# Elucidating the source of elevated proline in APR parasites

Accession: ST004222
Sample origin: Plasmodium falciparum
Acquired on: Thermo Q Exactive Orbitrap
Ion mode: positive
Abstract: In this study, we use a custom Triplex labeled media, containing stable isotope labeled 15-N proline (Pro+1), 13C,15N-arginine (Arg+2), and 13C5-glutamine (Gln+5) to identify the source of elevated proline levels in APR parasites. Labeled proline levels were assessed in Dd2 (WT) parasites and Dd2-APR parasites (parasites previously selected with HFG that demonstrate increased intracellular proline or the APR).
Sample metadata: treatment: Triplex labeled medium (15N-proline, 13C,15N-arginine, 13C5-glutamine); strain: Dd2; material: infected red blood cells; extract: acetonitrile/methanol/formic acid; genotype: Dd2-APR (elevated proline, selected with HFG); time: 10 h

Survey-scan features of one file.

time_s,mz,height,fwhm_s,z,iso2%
858,721.146,6.2e5,4,-,-
858,718.524,1.6e5,1,-,-
859,720.528,1.3e5,7,-,-
859,757.554,3.9e5,3,-,-
859,758.403,1.1e5,4,-,-
859,718.430,1.5e5,4,-,-
860,719.145,2.1e5,2,-,-
860,722.241,1.7e5,4,-,-
860,720.383,1.6e5,4,3,-
860,753.751,1.1e5,6,-,-
860,755.095,1.1e5,4,-,-
860,722.383,1.7e5,2,-,-
860,718.573,1.6e5,3,-,-
860,758.152,1.4e5,2,2,-
860,756.603,1.2e5,2,-,-
860,718.620,1.2e5,2,-,-
861,719.289,1.1e5,6,-,-
861,214.057,1.1e5,19,-,-
861,687.639,1.4e5,1,-,-
861,758.303,1.4e5,5,-,-
862,722.289,1.4e5,3,-,-
862,720.434,1.5e5,11,-,-
862,77.038,4.5e5,23,-,-
862,757.556,1.9e5,1,-,-
863,758.352,1.6e5,3,-,-
863,754.450,1.4e5,2,-,-
863,688.777,1.6e5,2,-,-
863,214.100,1.4e5,6,-,-
863,755.001,1.2e5,5,-,-
863,756.651,1.8e5,2,-,-
863,214.008,1.6e5,12,-,-
864,756.504,1.2e5,2,-,-
865,723.144,1.2e5,3,-,-
866,77.038,4.2e5,4,-,-
866,758.452,1.2e5,3,-,-
866,688.412,1.5e5,3,-,-
867,757.652,1.6e5,2,-,-
868,100.050,1.2e5,12,-,-
868,214.081,1.4e5,7,-,-
868,77.038,4.5e5,2,-,-
